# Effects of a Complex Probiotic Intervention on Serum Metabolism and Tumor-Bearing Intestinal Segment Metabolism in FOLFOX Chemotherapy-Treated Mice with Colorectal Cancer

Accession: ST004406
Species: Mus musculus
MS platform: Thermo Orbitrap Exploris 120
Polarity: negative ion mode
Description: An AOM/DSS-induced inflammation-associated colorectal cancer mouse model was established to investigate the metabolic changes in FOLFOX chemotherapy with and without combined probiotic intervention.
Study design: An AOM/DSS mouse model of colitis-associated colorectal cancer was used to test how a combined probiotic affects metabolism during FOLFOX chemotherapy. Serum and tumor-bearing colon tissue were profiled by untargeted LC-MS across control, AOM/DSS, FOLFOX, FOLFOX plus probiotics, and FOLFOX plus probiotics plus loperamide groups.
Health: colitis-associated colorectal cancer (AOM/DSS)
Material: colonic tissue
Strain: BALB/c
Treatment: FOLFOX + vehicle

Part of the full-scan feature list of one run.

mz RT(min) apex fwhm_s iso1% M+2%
267.080 1.44 2.8e5 6 - -
173.885 1.44 1.7e5 11 - -
160.998 1.44 1.4e5 4 - -
210.043 1.45 6.8e5 5 - -
287.610 1.45 3.9e5 5 30 -
117.928 1.45 3.7e5 22 - -
210.062 1.45 2.7e5 4 - -
165.019 1.45 2.6e5 11 - -
399.095 1.45 2.4e5 9 - -
266.945 1.45 2.4e5 5 - -
367.054 1.45 2.3e5 5 - -
510.252 1.45 2.1e5 4 - -
191.013 1.45 1.9e5 21 - -
268.942 1.45 1.9e5 5 - -
171.888 1.45 1.9e5 13 - -
331.077 1.45 1.9e5 5 - -
331.052 1.45 1.7e5 5 - -
144.045 1.45 1.7e5 6 - -
112.003 1.45 1.7e5 30 - -
290.924 1.45 1.7e5 5 - -
640.347 1.45 1.7e5 3 - -
194.010 1.45 1.6e5 5 - -
950.574 1.45 1.5e5 5 - -
220.032 1.46 1.5e6 7 - -
158.033 1.46 1.0e6 6 - -
357.997 1.46 9.5e5 9 - -
337.061 1.46 8.8e5 4 - -
112.985 1.46 8.4e5 65 - -
351.056 1.46 7.7e5 5 - -
339.057 1.46 7.5e5 6 - -
129.055 1.46 7.1e5 21 - -
188.035 1.46 7.0e5 4 - -
373.971 1.46 6.5e5 9 - -
353.035 1.46 6.0e5 4 - -
140.010 1.46 5.8e5 6 - -
230.968 1.46 4.2e5 6 - -
315.080 1.46 3.8e5 5 - -
315.056 1.46 3.4e5 5 - -
359.993 1.46 3.4e5 5 - -
283.986 1.46 3.3e5 5 - -
216.992 1.46 2.7e5 6 - -
375.967 1.46 2.7e5 9 - -
620.380 1.46 2.5e5 5 - -
288.928 1.46 2.5e5 6 - -
952.585 1.46 2.3e5 5 50 -
880.554 1.46 2.1e5 4 - -
331.030 1.46 1.7e5 6 - -
304.902 1.46 1.7e5 4 - -
974.573 1.46 1.6e5 3 - -
978.599 1.46 1.6e5 3 - -
283.060 1.46 1.4e5 5 - -
462.334 1.46 1.4e5 9 - -
214.995 1.47 8.1e5 6 - -
339.093 1.47 3.8e5 4 - -
239.039 1.47 3.8e5 7 - -
256.068 1.47 3.4e5 7 - -
353.053 1.47 2.9e5 3 - -
385.015 1.47 2.5e5 10 - -
242.014 1.47 2.3e5 9 - -
618.363 1.47 2.0e5 5 - -
400.989 1.47 1.9e5 9 - -
232.966 1.47 1.6e5 5 - -
85.004 1.47 1.5e5 25 - -
410.994 1.47 1.3e5 3 - -
174.022 1.48 5.4e5 6 - -
278.050 1.48 2.7e5 7 - -
239.008 1.48 2.2e5 5 - -
619.366 1.48 1.9e5 5 - -
254.982 1.48 1.6e5 4 - -
228.043 1.48 1.4e5 4 - -
397.258 1.48 1.3e5 9 - -
164.057 1.49 3.8e5 7 - -
371.243 1.49 3.3e5 5 - -
163.040 1.49 3.0e5 9 - -
592.346 1.49 2.5e5 6 - -
157.047 1.49 2.3e5 5 - -
366.049 1.49 1.4e5 8 - -
193.028 1.49 1.4e5 20 - -
162.042 1.51 3.7e5 6 - -
868.607 1.51 1.6e5 16 - -
118.992 1.51 1.4e5 23 - -
305.054 1.53 5.7e5 5 - -
98.020 1.53 5.3e5 9 - -
332.073 1.53 2.8e5 5 - -
816.575 1.53 2.2e5 17 - -
307.050 1.53 1.7e5 4 - -
257.042 1.53 1.7e5 15 - -
840.575 1.53 1.7e5 17 - -
519.281 1.53 1.4e5 7 - -
243.170 1.54 1.0e6 9 15 -
374.174 1.54 5.0e5 5 - -
410.151 1.54 4.8e5 5 - -
263.139 1.54 4.3e5 5 - -
437.170 1.54 3.5e5 5 - -
470.279 1.54 2.3e5 10 - -
311.167 1.54 2.3e5 33 - -
572.241 1.54 2.3e5 5 - -
434.302 1.54 2.2e5 7 - -
384.059 1.54 2.0e5 6 - -
101.034 1.54 1.9e5 24 - -
412.147 1.54 1.9e5 4 - -
461.321 1.54 1.5e5 7 - -
160.935 1.54 1.4e5 15 - -
192.033 1.55 7.8e5 7 - -
224.961 1.55 4.0e5 5 - -
261.127 1.55 3.2e5 8 - -
197.942 1.55 2.1e5 4 - -
240.935 1.55 2.0e5 3 - -
472.276 1.55 1.9e5 7 - -
392.209 1.55 1.7e5 6 - -
243.027 1.55 1.6e5 7 - -
141.980 1.56 4.0e5 5 - -
155.983 1.56 3.7e5 12 - -
372.212 1.56 2.5e5 5 - -
497.300 1.56 2.4e5 6 - -
524.317 1.56 2.4e5 6 - -
319.096 1.56 1.5e5 4 - -
102.031 1.57 1.0e6 23 - -
289.067 1.57 7.3e5 26 - -
180.027 1.57 6.1e5 19 - -
131.034 1.57 4.2e5 18 - -
87.045 1.57 3.4e5 13 - -
283.190 1.57 3.3e5 9 - -
458.347 1.57 2.7e5 7 - -
178.050 1.57 2.1e5 4 - -
341.100 1.57 1.8e5 3 - -
171.957 1.57 1.5e5 15 - -
176.980 1.57 1.5e5 24 - -
160.993 1.57 1.5e5 13 - -
397.081 1.57 1.4e5 3 - -
182.075 1.58 1.0e6 5 - -
375.108 1.58 7.6e5 5 21 -
180.033 1.58 6.8e5 4 - -
874.661 1.58 6.5e5 8 46 -
241.040 1.58 6.2e5 5 - -
219.058 1.58 5.0e5 5 - -
162.939 1.58 4.3e5 21 - -
357.097 1.58 4.1e5 5 - -
268.059 1.58 3.2e5 5 - -
265.085 1.58 3.1e5 5 - -
304.095 1.58 2.7e5 4 - -
243.037 1.58 2.5e5 4 - -
139.092 1.58 2.1e5 5 - -
221.055 1.58 2.0e5 4 - -
308.052 1.58 1.8e5 3 - -
908.684 1.58 1.4e5 5 - -
215.032 1.58 1.3e5 5 - -
845.628 1.59 1.2e6 9 67 -
847.640 1.59 9.6e5 9 51 36
188.092 1.59 6.3e5 5 - -
288.618 1.59 4.0e5 9 - -
374.124 1.59 3.4e5 5 - -
844.614 1.59 3.1e5 8 - -
257.014 1.59 2.8e5 5 - -
310.115 1.59 2.7e5 5 - -
224.048 1.59 2.3e5 11 - -
284.033 1.59 2.1e5 4 - -
184.097 1.59 2.0e5 8 - -
202.054 1.59 1.9e5 7 - -
843.612 1.59 1.8e5 8 - -
869.672 1.60 1.3e6 7 49 -
290.051 1.60 9.0e5 28 12 -
871.688 1.60 8.6e5 7 45 -
872.648 1.60 8.4e5 8 56 -
176.038 1.60 4.9e5 5 - -
99.021 1.60 4.2e5 12 - -
285.206 1.60 4.1e5 9 - -
276.071 1.60 3.7e5 17 - -
819.606 1.60 3.2e5 9 64 -
219.038 1.60 2.7e5 11 - -
294.077 1.60 2.7e5 23 - -
867.657 1.60 2.6e5 7 57 -
843.657 1.60 2.5e5 5 - -
256.011 1.60 2.2e5 34 - -
740.556 1.60 2.2e5 6 - -
406.196 1.60 2.0e5 5 - -
870.630 1.60 1.3e5 6 - -
172.097 1.61 5.7e5 5 - -
159.029 1.61 4.6e5 29 - -
273.006 1.61 3.0e5 5 - -
193.061 1.61 2.2e5 5 - -
301.158 1.61 2.2e5 3 - -
192.958 1.61 2.0e5 22 - -
114.936 1.61 1.8e5 20 - -
442.174 1.61 1.7e5 3 - -
281.081 1.61 1.6e5 15 - -
183.001 1.61 1.6e5 15 - -
469.193 1.61 1.4e5 3 - -
333.111 1.62 1.2e6 5 16 -
102.019 1.62 7.7e5 33 - -
213.066 1.62 6.1e5 12 - -
396.107 1.62 4.7e5 6 - -
354.039 1.62 4.2e5 12 - -
324.122 1.62 4.1e5 4 - -
155.020 1.62 3.4e5 32 - -
247.054 1.62 2.8e5 13 - -
841.642 1.62 2.7e5 5 53 -
185.038 1.62 2.5e5 14 - -
817.595 1.62 2.0e5 9 - -
369.088 1.62 1.8e5 4 - -
146.024 1.62 1.4e5 30 - -
199.037 1.64 1.4e6 5 - -
117.055 1.64 1.1e6 5 - -
793.588 1.64 5.1e5 8 - -
201.034 1.64 4.0e5 5 - -
818.596 1.64 3.9e5 11 - -
240.035 1.64 3.4e5 23 - -
219.977 1.64 2.2e5 21 - -
817.641 1.64 2.0e5 7 - -
245.092 1.64 1.6e5 4 - -
208.061 1.64 1.5e5 4 - -
294.048 1.64 1.4e5 11 - -
84.620 1.65 5.1e5 3 - -
815.625 1.65 4.6e5 6 48 -
296.099 1.65 4.2e5 7 - -
163.061 1.65 2.7e5 5 - -
227.201 1.65 1.7e5 16 - -
359.094 1.65 1.5e5 4 - -
197.807 1.65 1.4e5 21 - -
742.545 1.65 1.3e5 11 - -
293.065 1.66 6.5e5 5 - -
295.061 1.66 5.4e5 14 - -
257.088 1.66 3.9e5 5 - -
849.531 1.66 3.8e5 8 - -
320.083 1.66 3.0e5 5 - -
365.232 1.66 3.0e5 5 - -
588.359 1.66 1.9e5 3 - -
561.341 1.66 1.7e5 3 - -
525.364 1.66 1.4e5 3 - -
778.569 1.66 1.3e5 5 - -
792.584 1.67 1.1e6 7 - -
790.569 1.67 8.3e5 7 64 -
114.019 1.67 5.3e5 34 - -
325.183 1.67 4.2e5 32 - -
865.504 1.67 3.2e5 7 55 -
823.514 1.67 2.2e5 7 - -
240.098 1.67 2.2e5 5 - -
824.509 1.67 2.2e5 5 - -
828.620 1.67 2.1e5 7 - -
794.592 1.67 1.8e5 9 - -
187.097 1.67 1.6e5 5 - -
182.012 1.67 1.4e5 3 - -
230.023 1.67 1.3e5 25 - -
158.082 1.68 1.2e6 5 - -
382.080 1.68 9.4e5 4 13 -
88.004 1.68 6.9e5 34 - -
253.048 1.68 4.4e5 4 - -
381.096 1.68 4.2e5 4 - -
142.050 1.68 3.8e5 5 - -
364.069 1.68 3.6e5 4 - -
99.021 1.68 3.3e5 3 - -
795.494 1.68 3.1e5 7 44 76
248.012 1.68 2.5e5 3 - -
275.031 1.68 2.4e5 5 - -
226.030 1.68 2.4e5 4 - -
891.569 1.68 2.2e5 7 - -
272.056 1.68 1.9e5 4 - -
294.112 1.68 1.8e5 7 - -
218.005 1.68 1.8e5 21 - -
826.606 1.68 1.5e5 5 - -
115.040 1.69 1.1e6 7 - -
231.044 1.69 4.9e5 5 - -
142.025 1.69 4.1e5 36 - -
838.485 1.69 3.9e5 6 51 53
892.620 1.69 3.8e5 5 48 -
837.595 1.69 3.5e5 7 47 -
228.027 1.69 3.3e5 17 - -
148.043 1.69 3.0e5 5 - -
453.153 1.69 2.9e5 4 - -
327.134 1.69 2.8e5 5 - -
929.563 1.69 2.5e5 5 46 -
811.466 1.69 2.4e5 7 48 76
113.024 1.69 2.3e5 19 - -
751.546 1.69 2.2e5 9 - -
234.975 1.69 2.1e5 16 - -
850.537 1.69 2.0e5 8 - -
143.991 1.69 2.0e5 23 - -
390.194 1.69 1.9e5 6 - -
724.523 1.69 1.5e5 5 60 -
294.039 1.69 1.5e5 5 - -
831.620 1.69 1.5e5 4 - -
800.589 1.70 1.6e6 7 47 17
735.519 1.70 1.2e6 7 52 -
822.510 1.70 4.9e5 7 - -
81.949 1.70 4.1e5 7 - -
84.951 1.70 3.3e5 7 - -
775.595 1.70 3.2e5 7 43 -
197.056 1.70 3.0e5 18 - -
366.134 1.70 2.7e5 10 - -
786.574 1.70 2.4e5 7 - -
835.511 1.70 2.4e5 6 - -
142.020 1.70 2.3e5 20 - -
185.056 1.70 2.1e5 5 - -
84.009 1.70 2.0e5 44 - -
602.300 1.70 1.8e5 5 - -
820.543 1.70 1.8e5 5 - -
939.626 1.70 1.4e5 5 - -
84.620 1.71 1.2e6 5 - -
762.540 1.71 9.9e5 7 - -
293.175 1.71 8.3e5 33 - -
805.600 1.71 8.1e5 7 45 45
843.583 1.71 7.1e5 6 45 -
83.025 1.71 6.5e5 29 - -
687.544 1.71 5.8e5 7 40 -
84.732 1.71 4.7e5 5 - -
875.574 1.71 4.0e5 7 55 -
518.359 1.71 3.3e5 5 - -
859.555 1.71 3.3e5 7 46 -
161.081 1.71 2.5e5 4 - -
846.558 1.71 2.1e5 7 - -
630.375 1.71 2.0e5 5 - -
616.468 1.71 1.9e5 5 - -
798.576 1.71 1.8e5 5 - -
819.493 1.71 1.8e5 7 - -
154.050 1.71 1.7e5 10 - -
82.060 1.71 1.7e5 5 - -
112.015 1.71 1.7e5 26 - -
862.530 1.71 1.4e5 3 - -
803.588 1.72 8.6e5 5 64 -
361.124 1.72 6.4e5 13 - -
214.108 1.72 3.2e5 19 - -
566.379 1.72 2.1e5 5 - -
80.965 1.72 1.9e5 4 - -
979.629 1.73 1.4e6 3 63 22
146.027 1.73 1.3e6 6 - -
747.563 1.73 8.0e5 6 48 -
177.040 1.73 7.1e5 30 - -
626.344 1.73 6.3e5 6 36 -
371.242 1.73 4.5e5 11 - -
162.022 1.73 3.9e5 4 - -
392.181 1.73 3.4e5 5 - -
750.539 1.73 3.3e5 7 - -
723.518 1.73 3.1e5 7 - -
99.021 1.73 2.8e5 11 - -
929.512 1.73 2.8e5 5 - -
97.040 1.73 2.4e5 30 - -
231.076 1.73 2.3e5 3 - -
134.047 1.73 2.2e5 26 - -
72.009 1.73 1.8e5 29 - -
138.055 1.73 1.8e5 4 - -
149.045 1.73 1.5e5 22 - -
187.051 1.73 1.3e5 25 - -
578.299 1.75 8.0e5 6 39 27
492.344 1.75 5.9e5 7 30 -
564.365 1.75 5.6e5 5 34 -
148.007 1.75 3.9e5 5 - -
248.095 1.75 3.7e5 5 - -
98.029 1.75 3.5e5 12 - -
376.096 1.75 3.2e5 4 - -
733.548 1.75 3.0e5 5 - -
156.066 1.75 2.5e5 21 - -
337.019 1.75 2.5e5 3 - -
540.164 1.75 2.4e5 3 - -
352.993 1.75 2.3e5 3 - -
455.177 1.75 1.9e5 3 - -
497.286 1.75 1.4e5 9 - -
125.035 1.75 1.3e5 19 - -
555.135 1.76 1.3e6 3 29 -
905.515 1.76 1.1e6 4 59 -
313.041 1.76 9.2e5 4 - -
605.319 1.76 8.6e5 6 36 -
869.552 1.76 8.2e5 4 56 -
359.067 1.76 8.0e5 4 - -
490.329 1.76 6.6e5 5 27 -
362.041 1.76 6.4e5 4 - -
335.022 1.76 6.2e5 4 - -
469.090 1.76 5.5e5 4 - -
455.110 1.76 5.0e5 4 - -
350.996 1.76 4.7e5 4 - -
378.015 1.76 4.3e5 4 - -
451.080 1.76 3.4e5 4 - -
315.037 1.76 3.4e5 4 - -
375.041 1.76 3.4e5 4 - -
299.046 1.76 3.3e5 4 - -
820.395 1.76 3.2e5 3 - -
468.106 1.76 3.1e5 4 - -
315.020 1.76 3.0e5 4 - -
577.117 1.76 2.7e5 3 - -
373.051 1.76 2.5e5 3 - -
434.238 1.76 2.4e5 5 - -
567.340 1.76 1.7e5 5 - -
641.354 1.76 1.6e5 5 - -
604.322 1.76 1.6e5 3 - -
478.328 1.76 1.5e5 3 - -
158.988 1.76 1.3e5 15 - -
156.990 1.77 1.6e6 25 - -
229.155 1.77 1.1e6 8 15 -
740.369 1.77 1.1e6 4 45 -
528.308 1.77 1.0e6 5 29 -
488.313 1.77 9.6e5 5 32 -
340.059 1.77 6.0e5 5 - -
742.384 1.77 5.6e5 4 42 -
526.293 1.77 4.5e5 7 - -
549.290 1.77 3.1e5 3 - -
756.400 1.77 2.6e5 3 - -
867.538 1.77 2.3e5 3 - -
454.118 1.77 2.3e5 17 - -
485.090 1.77 2.2e5 16 - -
727.412 1.77 2.0e5 3 - -
396.135 1.77 1.7e5 4 - -
